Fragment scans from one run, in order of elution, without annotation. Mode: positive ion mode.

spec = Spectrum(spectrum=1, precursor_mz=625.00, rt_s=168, mz=np.array([112.1124, 114.0917, 120.0808, 121.0881, 134.0965, 138.0561, 144.0802, 186.0555, 208.1340, 232.0612, 261.1318, 262.1364, 273.0953, 275.1109]), rel=np.array([45, 13, 12, 11, 11, 14, 24, 16, 18, 15, 100, 14, 11, 13]))

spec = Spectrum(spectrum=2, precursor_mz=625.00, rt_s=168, mz=np.array([112.1125, 114.0915, 120.0809, 121.0881, 138.0559, 143.0748, 144.0805, 186.0557, 208.1339, 232.0614, 261.1318, 262.1360, 273.0951, 275.1108]), rel=np.array([44, 13, 10, 9, 10, 9, 24, 22, 18, 20, 100, 13, 12, 17]))

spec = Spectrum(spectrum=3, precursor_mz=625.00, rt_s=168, mz=np.array([112.1125, 114.0918, 120.0807, 121.0880, 143.0746, 144.0806, 174.0556, 186.0555, 208.1336, 232.0614, 261.1318, 262.1357, 273.0954, 275.1110]), rel=np.array([41, 12, 10, 8, 8, 23, 9, 25, 17, 24, 100, 13, 13, 21]))

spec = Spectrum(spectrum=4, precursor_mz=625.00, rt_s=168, mz=np.array([91.0545, 112.1124, 114.0918, 115.0545, 120.0806, 143.0747, 144.0807, 186.0560, 208.1339, 232.0613, 261.1317, 262.1363, 273.0951, 275.1107]), rel=np.array([8, 35, 10, 8, 10, 8, 22, 21, 14, 19, 100, 14, 13, 21]))

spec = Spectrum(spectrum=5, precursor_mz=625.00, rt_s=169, mz=np.array([91.0545, 112.1125, 114.0918, 120.0805, 121.0883, 143.0746, 144.0806, 186.0555, 208.1341, 232.0615, 261.1317, 262.1356, 273.0950, 275.1108]), rel=np.array([8, 30, 9, 9, 8, 8, 21, 12, 8, 12, 100, 13, 11, 15]))

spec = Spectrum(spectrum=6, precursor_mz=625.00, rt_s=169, mz=np.array([91.0546, 112.1126, 114.0919, 115.0542, 120.0806, 121.0884, 143.0742, 144.0807, 177.0976, 186.0560, 261.1317, 262.1359, 273.0957, 275.1113]), rel=np.array([9, 27, 8, 7, 9, 7, 8, 20, 7, 6, 100, 14, 8, 8]))

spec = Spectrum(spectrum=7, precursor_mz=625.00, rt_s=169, mz=np.array([91.0546, 112.1125, 114.0914, 115.0545, 120.0808, 121.0883, 128.0686, 143.0744, 144.0805, 146.0962, 162.1280, 177.0981, 261.1316, 262.1349]), rel=np.array([9, 23, 7, 7, 7, 6, 5, 7, 20, 6, 6, 6, 100, 14]))

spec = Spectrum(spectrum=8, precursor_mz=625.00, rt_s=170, mz=np.array([91.0545, 100.1122, 112.1124, 114.0917, 115.0545, 120.0804, 121.0884, 124.0767, 143.0741, 144.0808, 146.0958, 177.0976, 261.1317, 262.1353]), rel=np.array([8, 4, 18, 6, 6, 6, 4, 4, 7, 18, 4, 6, 100, 15]))

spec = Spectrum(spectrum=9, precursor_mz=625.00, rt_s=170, mz=np.array([91.0545, 100.1124, 112.1123, 114.0919, 115.0542, 117.0628, 120.0807, 124.0765, 143.0739, 144.0806, 177.0976, 261.1312, 262.1344, 277.0983]), rel=np.array([7, 4, 18, 6, 6, 5, 6, 5, 8, 22, 5, 100, 10, 4]))

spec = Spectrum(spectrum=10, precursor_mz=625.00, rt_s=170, mz=np.array([91.0546, 112.1124, 114.0915, 115.0543, 120.0810, 127.0540, 130.0563, 143.0741, 144.0808, 145.0853, 177.0975, 217.0983, 261.1319, 262.1358]), rel=np.array([5, 15, 5, 7, 5, 4, 4, 8, 22, 4, 4, 4, 100, 10]))

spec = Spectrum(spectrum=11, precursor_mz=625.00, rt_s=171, mz=np.array([77.0389, 91.0544, 112.1123, 114.0916, 115.0544, 117.0617, 120.0807, 127.0543, 143.0736, 144.0807, 145.0852, 217.0979, 261.1318, 262.1353]), rel=np.array([5, 6, 18, 7, 10, 6, 6, 7, 13, 34, 6, 6, 100, 14]))

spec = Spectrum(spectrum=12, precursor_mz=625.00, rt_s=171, mz=np.array([91.0544, 112.1124, 114.0918, 115.0546, 117.0631, 120.0808, 127.0545, 143.0739, 144.0809, 145.0858, 177.0978, 217.0976, 261.1318, 262.1352]), rel=np.array([8, 24, 10, 15, 9, 8, 10, 20, 50, 8, 7, 9, 100, 14]))

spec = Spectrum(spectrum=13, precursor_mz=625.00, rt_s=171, mz=np.array([91.0547, 112.1124, 114.0915, 115.0542, 117.0632, 120.0810, 127.0545, 128.0542, 143.0736, 144.0807, 145.0851, 177.0975, 261.1315, 262.1357]), rel=np.array([15, 44, 22, 24, 16, 17, 15, 13, 30, 82, 14, 14, 100, 14]))

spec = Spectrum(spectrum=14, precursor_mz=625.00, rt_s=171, mz=np.array([91.0547, 112.1123, 114.0917, 115.0545, 120.0809, 123.0818, 127.0542, 128.0698, 143.0741, 144.0807, 177.0983, 261.1315, 281.1479, 393.2469]), rel=np.array([23, 70, 39, 30, 30, 22, 21, 28, 40, 100, 23, 70, 24, 25]))

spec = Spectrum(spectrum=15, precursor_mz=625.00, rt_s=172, mz=np.array([91.0544, 112.1123, 114.0917, 115.0540, 120.0807, 122.0961, 123.0811, 128.0701, 143.0750, 144.0801, 177.0980, 261.1311, 281.1483, 393.2462]), rel=np.array([31, 100, 58, 31, 51, 34, 35, 51, 37, 92, 33, 42, 37, 40]))

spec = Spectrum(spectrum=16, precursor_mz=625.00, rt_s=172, mz=np.array([77.0390, 91.0543, 112.1124, 114.0915, 120.0807, 121.0878, 122.0964, 123.0813, 128.0699, 134.0964, 144.0798, 177.0982, 281.1474, 393.2470]), rel=np.array([25, 29, 100, 54, 60, 28, 36, 34, 59, 25, 49, 33, 38, 43]))

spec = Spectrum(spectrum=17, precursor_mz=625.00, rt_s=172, mz=np.array([91.0544, 96.0457, 112.1124, 114.0916, 120.0806, 121.0886, 122.0967, 123.0813, 128.0699, 144.0794, 177.0983, 226.1450, 281.1480, 393.2470]), rel=np.array([29, 26, 100, 58, 67, 28, 32, 31, 52, 31, 31, 29, 45, 45]))

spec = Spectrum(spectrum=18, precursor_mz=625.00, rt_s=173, mz=np.array([91.0543, 112.1124, 114.0916, 120.0807, 122.0963, 123.0820, 124.0767, 128.0702, 138.0564, 177.0981, 226.1447, 231.1201, 281.1478, 393.2470]), rel=np.array([27, 100, 69, 60, 29, 27, 25, 43, 28, 34, 35, 26, 58, 50]))

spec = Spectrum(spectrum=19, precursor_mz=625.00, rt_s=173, mz=np.array([91.0543, 96.0454, 112.1122, 114.0916, 120.0804, 122.0963, 124.0767, 128.0696, 138.0561, 177.0985, 226.1443, 231.1186, 281.1477, 393.2469]), rel=np.array([26, 26, 100, 83, 51, 33, 24, 30, 26, 32, 32, 27, 77, 56]))

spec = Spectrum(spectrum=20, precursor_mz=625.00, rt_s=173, mz=np.array([91.0546, 112.1124, 114.0919, 120.0806, 122.0965, 128.0694, 134.0965, 167.0537, 177.0971, 204.9811, 226.1444, 231.1197, 281.1478, 393.2468]), rel=np.array([25, 100, 88, 38, 38, 23, 22, 25, 30, 24, 25, 23, 80, 56]))

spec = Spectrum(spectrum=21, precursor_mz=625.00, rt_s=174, mz=np.array([91.0544, 96.0460, 112.1124, 114.0917, 120.0807, 122.0963, 134.0964, 136.0765, 167.0540, 177.0979, 204.9814, 231.1193, 281.1478, 393.2475]), rel=np.array([25, 22, 100, 78, 31, 48, 23, 23, 22, 32, 37, 22, 70, 65]))

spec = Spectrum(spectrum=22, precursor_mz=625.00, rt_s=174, mz=np.array([91.0547, 96.0462, 112.1122, 114.0917, 120.0810, 122.0963, 123.0826, 134.0965, 136.0766, 177.0977, 204.9813, 281.1480, 357.2867, 393.2466]), rel=np.array([25, 25, 100, 60, 28, 60, 22, 25, 22, 33, 47, 50, 22, 71]))

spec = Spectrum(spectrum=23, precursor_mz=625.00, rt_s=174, mz=np.array([91.0543, 112.1125, 114.0919, 120.0805, 122.0965, 134.0967, 136.0773, 158.0959, 177.0976, 190.1233, 204.9815, 281.1483, 357.2862, 393.2473]), rel=np.array([21, 100, 50, 25, 65, 24, 22, 24, 29, 27, 46, 37, 21, 71]))

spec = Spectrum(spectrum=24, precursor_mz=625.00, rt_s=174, mz=np.array([96.0458, 112.1122, 114.0915, 120.0807, 122.0965, 134.0961, 136.0768, 158.0953, 177.0974, 190.1228, 204.9813, 273.0945, 281.1482, 393.2468]), rel=np.array([31, 100, 46, 28, 76, 28, 23, 28, 32, 34, 41, 23, 27, 81]))

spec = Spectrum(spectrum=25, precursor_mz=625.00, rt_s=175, mz=np.array([96.0454, 112.1122, 114.0915, 120.0804, 122.0964, 134.0964, 152.0710, 158.0952, 177.0978, 190.1229, 204.9813, 273.0952, 281.1481, 393.2471]), rel=np.array([38, 100, 46, 32, 77, 31, 24, 27, 32, 40, 28, 27, 26, 83]))

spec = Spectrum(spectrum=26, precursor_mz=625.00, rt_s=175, mz=np.array([96.0454, 112.1124, 114.0916, 120.0806, 122.0964, 134.0962, 152.0708, 158.0955, 177.0976, 178.1226, 190.1232, 231.1199, 273.0948, 393.2469]), rel=np.array([47, 100, 44, 28, 66, 27, 25, 30, 32, 26, 43, 31, 27, 84]))

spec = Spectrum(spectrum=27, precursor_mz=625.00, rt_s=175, mz=np.array([91.0544, 96.0453, 112.1125, 114.0918, 120.0804, 122.0963, 134.0969, 152.0709, 158.0961, 177.0983, 178.1228, 190.1232, 231.1210, 393.2474]), rel=np.array([25, 49, 100, 44, 30, 52, 27, 30, 32, 34, 30, 43, 41, 84]))

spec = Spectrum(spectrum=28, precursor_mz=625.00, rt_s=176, mz=np.array([91.0544, 96.0454, 112.1123, 114.0913, 120.0807, 122.0963, 134.0965, 152.0705, 158.0959, 177.0977, 178.1224, 190.1228, 231.1203, 393.2472]), rel=np.array([25, 42, 100, 44, 29, 40, 24, 32, 37, 33, 28, 34, 40, 81]))

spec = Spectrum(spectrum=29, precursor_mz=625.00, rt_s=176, mz=np.array([91.0545, 96.0459, 112.1126, 114.0914, 120.0808, 122.0966, 138.0566, 152.0708, 158.0963, 177.0982, 178.1230, 190.1230, 231.1203, 393.2475]), rel=np.array([25, 31, 100, 43, 28, 31, 23, 34, 35, 31, 23, 23, 29, 81]))

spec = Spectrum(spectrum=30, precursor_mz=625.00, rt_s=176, mz=np.array([77.0389, 91.0541, 105.0335, 112.1123, 114.0915, 120.0800, 121.0892, 122.0960, 123.0824, 136.0764, 152.0705, 158.0958, 177.0982, 393.2470]), rel=np.array([22, 25, 24, 100, 43, 28, 23, 24, 23, 22, 34, 33, 35, 77]))

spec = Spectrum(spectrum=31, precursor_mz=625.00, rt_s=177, mz=np.array([77.0389, 91.0545, 105.0338, 112.1123, 114.0917, 120.0807, 121.0890, 134.0958, 136.0773, 152.0705, 158.0961, 177.0980, 281.1483, 393.2471]), rel=np.array([23, 26, 28, 100, 49, 27, 25, 22, 24, 33, 25, 31, 25, 76]))

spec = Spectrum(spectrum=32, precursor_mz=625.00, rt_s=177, mz=np.array([77.0390, 91.0543, 105.0340, 112.1124, 114.0917, 120.0805, 123.0819, 134.0961, 136.0771, 138.0561, 152.0707, 177.0985, 281.1485, 393.2471]), rel=np.array([22, 23, 31, 100, 48, 27, 22, 20, 21, 21, 31, 31, 24, 69]))

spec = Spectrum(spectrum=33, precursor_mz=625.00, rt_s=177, mz=np.array([77.0388, 91.0546, 105.0336, 112.1123, 114.0916, 120.0803, 121.0865, 123.0817, 136.0767, 138.0558, 152.0706, 177.0982, 281.1483, 393.2470]), rel=np.array([22, 24, 34, 100, 51, 27, 24, 22, 24, 23, 36, 32, 28, 67]))

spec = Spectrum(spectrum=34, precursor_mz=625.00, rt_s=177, mz=np.array([77.0389, 91.0544, 105.0336, 112.1122, 114.0915, 120.0806, 135.0826, 136.0767, 138.0558, 152.0705, 177.0986, 281.1477, 309.1013, 393.2465]), rel=np.array([22, 24, 33, 100, 51, 28, 20, 23, 23, 34, 30, 28, 21, 64]))

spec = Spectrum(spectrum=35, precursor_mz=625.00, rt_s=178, mz=np.array([91.0544, 105.0340, 112.1123, 114.0915, 120.0806, 121.0881, 123.0816, 136.0766, 138.0559, 152.0705, 177.0983, 281.1480, 366.1998, 393.2468]), rel=np.array([24, 28, 100, 52, 28, 22, 21, 21, 24, 31, 32, 31, 25, 60]))

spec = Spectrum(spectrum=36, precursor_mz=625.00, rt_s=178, mz=np.array([91.0544, 105.0340, 112.1122, 114.0917, 120.0804, 121.0887, 136.0768, 138.0558, 152.0704, 177.0977, 281.1477, 309.1100, 366.1991, 393.2470]), rel=np.array([23, 23, 100, 54, 30, 22, 22, 25, 28, 31, 34, 22, 33, 56]))

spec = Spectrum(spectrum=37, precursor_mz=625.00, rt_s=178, mz=np.array([91.0545, 112.1120, 114.0915, 120.0802, 121.0877, 123.0826, 136.0766, 138.0556, 152.0695, 177.0984, 281.1474, 309.1100, 366.2001, 393.2466]), rel=np.array([22, 100, 61, 28, 27, 22, 22, 29, 26, 31, 42, 23, 42, 56]))

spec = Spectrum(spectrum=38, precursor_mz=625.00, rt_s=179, mz=np.array([91.0544, 110.0656, 112.1123, 114.0916, 120.0807, 121.0879, 136.0765, 138.0554, 152.0703, 177.0982, 281.1473, 319.1373, 366.1998, 393.2466]), rel=np.array([22, 19, 100, 75, 26, 28, 25, 36, 24, 31, 59, 20, 42, 55]))

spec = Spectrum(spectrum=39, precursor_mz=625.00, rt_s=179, mz=np.array([91.0546, 105.0341, 112.1124, 114.0915, 120.0804, 121.0878, 136.0760, 138.0557, 152.0699, 177.0986, 281.1472, 319.1371, 366.1998, 393.2467]), rel=np.array([21, 19, 100, 79, 23, 25, 21, 34, 18, 29, 66, 19, 34, 47]))

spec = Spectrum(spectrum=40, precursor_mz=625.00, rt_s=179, mz=np.array([77.0387, 91.0545, 105.0340, 112.1121, 114.0917, 120.0807, 121.0869, 136.0764, 138.0556, 177.0980, 281.1477, 319.1363, 366.1999, 393.2465]), rel=np.array([19, 22, 21, 100, 72, 25, 29, 23, 34, 29, 62, 22, 36, 54]))

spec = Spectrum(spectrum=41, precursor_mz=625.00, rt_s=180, mz=np.array([77.0392, 91.0547, 105.0341, 112.1122, 114.0917, 120.0807, 121.0888, 136.0767, 138.0561, 177.0975, 281.1481, 319.1371, 366.2003, 393.2469]), rel=np.array([19, 21, 20, 100, 53, 22, 24, 24, 28, 27, 44, 25, 35, 52]))

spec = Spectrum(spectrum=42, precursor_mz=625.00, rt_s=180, mz=np.array([91.0544, 112.1123, 114.0914, 120.0806, 121.0889, 136.0765, 138.0560, 160.1111, 177.0974, 188.1432, 281.1476, 319.1366, 366.1996, 393.2469]), rel=np.array([21, 100, 41, 23, 28, 23, 23, 20, 27, 24, 27, 27, 30, 52]))

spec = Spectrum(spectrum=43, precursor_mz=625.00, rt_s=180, mz=np.array([91.0542, 107.0506, 112.1124, 114.0916, 120.0806, 121.0888, 136.0764, 159.1035, 160.1114, 177.0974, 188.1432, 234.1495, 319.1363, 393.2465]), rel=np.array([20, 20, 100, 37, 24, 27, 25, 23, 23, 27, 35, 21, 29, 55]))

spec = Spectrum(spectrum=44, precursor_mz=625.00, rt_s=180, mz=np.array([91.0544, 112.1124, 114.0916, 120.0809, 121.0891, 136.0765, 159.1035, 160.1107, 177.0974, 188.1437, 234.1492, 319.1374, 370.1865, 393.2469]), rel=np.array([22, 100, 30, 24, 24, 24, 25, 23, 29, 41, 22, 33, 21, 60]))

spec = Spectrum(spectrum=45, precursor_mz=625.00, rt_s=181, mz=np.array([112.1124, 114.0915, 120.0806, 121.0899, 159.1035, 160.1111, 177.0979, 188.1437, 234.1495, 305.1574, 315.2029, 319.1373, 370.1859, 393.2469]), rel=np.array([100, 30, 26, 27, 28, 26, 31, 46, 25, 23, 26, 39, 31, 64]))

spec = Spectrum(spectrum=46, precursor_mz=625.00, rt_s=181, mz=np.array([112.1124, 114.0919, 120.0806, 121.0886, 159.1037, 160.1114, 177.0982, 188.1436, 234.1493, 305.1574, 315.2032, 319.1377, 370.1868, 393.2467]), rel=np.array([100, 27, 23, 24, 27, 26, 31, 45, 25, 31, 33, 41, 32, 67]))

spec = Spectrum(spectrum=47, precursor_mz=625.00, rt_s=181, mz=np.array([112.1122, 114.0914, 130.0522, 138.0562, 159.1030, 160.1114, 177.0973, 188.1433, 234.1495, 305.1576, 315.2026, 319.1371, 370.1867, 393.2468]), rel=np.array([100, 28, 36, 28, 27, 25, 30, 45, 24, 41, 36, 43, 30, 68]))

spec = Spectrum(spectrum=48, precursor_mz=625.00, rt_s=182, mz=np.array([84.0446, 100.1123, 112.1122, 114.0916, 130.0512, 138.0558, 159.1035, 160.1111, 177.0978, 188.1435, 305.1576, 315.2030, 319.1364, 393.2472]), rel=np.array([27, 30, 100, 29, 55, 32, 29, 27, 30, 47, 55, 32, 41, 77]))

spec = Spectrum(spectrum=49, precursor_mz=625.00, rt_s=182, mz=np.array([77.0390, 84.0447, 100.1125, 106.0655, 112.1121, 130.0506, 138.0558, 159.1034, 160.1107, 188.1433, 212.1278, 305.1573, 319.1364, 393.2467]), rel=np.array([28, 43, 41, 31, 100, 84, 31, 32, 27, 51, 35, 71, 41, 76]))

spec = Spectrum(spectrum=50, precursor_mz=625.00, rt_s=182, mz=np.array([77.0390, 84.0446, 100.1124, 106.0655, 112.1124, 114.0916, 130.0508, 159.1038, 188.1437, 212.1285, 234.1489, 305.1574, 319.1369, 393.2468]), rel=np.array([29, 52, 45, 36, 79, 23, 100, 28, 50, 43, 25, 75, 35, 61]))

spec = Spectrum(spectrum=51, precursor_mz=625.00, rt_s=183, mz=np.array([77.0390, 84.0448, 100.1125, 106.0655, 112.1124, 124.0761, 130.0505, 159.1035, 188.1435, 212.1285, 229.1547, 305.1578, 319.1372, 393.2466]), rel=np.array([28, 52, 42, 38, 54, 20, 100, 20, 34, 43, 22, 70, 28, 48]))

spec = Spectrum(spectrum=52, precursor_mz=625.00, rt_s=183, mz=np.array([77.0389, 79.0546, 84.0449, 100.1127, 106.0656, 112.1124, 124.0764, 130.0505, 188.1438, 212.1287, 229.1548, 305.1577, 319.1373, 393.2473]), rel=np.array([29, 18, 51, 41, 39, 43, 18, 100, 20, 42, 21, 68, 23, 39]))

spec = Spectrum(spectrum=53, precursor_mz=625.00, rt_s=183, mz=np.array([77.0390, 79.0546, 83.0858, 84.0448, 100.1124, 106.0657, 112.1125, 124.0763, 130.0504, 212.1286, 229.1545, 305.1578, 319.1370, 393.2477]), rel=np.array([30, 19, 15, 52, 41, 41, 37, 19, 100, 44, 22, 77, 19, 36]))

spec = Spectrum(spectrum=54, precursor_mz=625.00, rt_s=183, mz=np.array([77.0389, 79.0547, 83.0859, 84.0448, 100.1124, 106.0655, 112.1125, 124.0762, 130.0504, 212.1286, 229.1549, 305.1575, 319.1369, 393.2472]), rel=np.array([29, 18, 14, 52, 43, 42, 35, 18, 100, 43, 22, 86, 13, 33]))

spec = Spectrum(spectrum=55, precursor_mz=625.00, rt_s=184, mz=np.array([77.0388, 79.0544, 83.0858, 84.0447, 100.1124, 106.0655, 112.1124, 124.0763, 130.0504, 212.1284, 229.1548, 305.1573, 306.1620, 393.2472]), rel=np.array([29, 18, 14, 50, 43, 41, 34, 18, 99, 44, 23, 100, 14, 31]))

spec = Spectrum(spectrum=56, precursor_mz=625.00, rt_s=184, mz=np.array([77.0389, 79.0545, 83.0857, 84.0447, 100.1124, 106.0656, 112.1124, 124.0762, 130.0502, 212.1285, 229.1548, 305.1575, 306.1617, 393.2473]), rel=np.array([24, 15, 12, 46, 38, 35, 30, 15, 89, 37, 20, 100, 14, 29]))

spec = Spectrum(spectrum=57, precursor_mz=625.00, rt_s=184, mz=np.array([77.0390, 79.0547, 83.0858, 84.0448, 100.1124, 106.0655, 112.1125, 124.0766, 130.0506, 212.1286, 229.1550, 305.1576, 306.1624, 393.2472]), rel=np.array([21, 13, 12, 44, 36, 30, 27, 14, 87, 39, 19, 100, 14, 26]))

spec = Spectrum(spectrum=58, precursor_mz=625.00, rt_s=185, mz=np.array([77.0390, 79.0545, 83.0857, 84.0446, 100.1124, 106.0655, 112.1124, 124.0766, 130.0503, 212.1283, 229.1548, 305.1574, 306.1617, 393.2471]), rel=np.array([21, 14, 13, 50, 40, 31, 27, 14, 99, 45, 22, 100, 14, 24]))

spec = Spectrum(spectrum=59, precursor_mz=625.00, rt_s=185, mz=np.array([77.0389, 79.0545, 84.0447, 85.0294, 100.1126, 106.0655, 112.1124, 124.0761, 130.0504, 212.1286, 229.1548, 305.1576, 306.1620, 393.2469]), rel=np.array([19, 12, 51, 12, 38, 28, 20, 12, 100, 43, 23, 83, 12, 19]))

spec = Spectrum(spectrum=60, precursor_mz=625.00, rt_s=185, mz=np.array([77.0389, 79.0544, 83.0857, 84.0447, 85.0291, 100.1123, 106.0655, 112.1125, 124.0762, 130.0503, 212.1285, 229.1547, 305.1576, 393.2470]), rel=np.array([21, 13, 11, 51, 12, 37, 30, 18, 12, 100, 42, 22, 80, 18]))

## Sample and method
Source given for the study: cover crops
Preparation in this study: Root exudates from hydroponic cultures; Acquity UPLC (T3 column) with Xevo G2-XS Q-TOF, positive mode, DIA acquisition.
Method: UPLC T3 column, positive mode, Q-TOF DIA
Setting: hydroponic
Material: root exudate
Project: CoverCrop RootExudates LCMS/MS DIA
MassIVE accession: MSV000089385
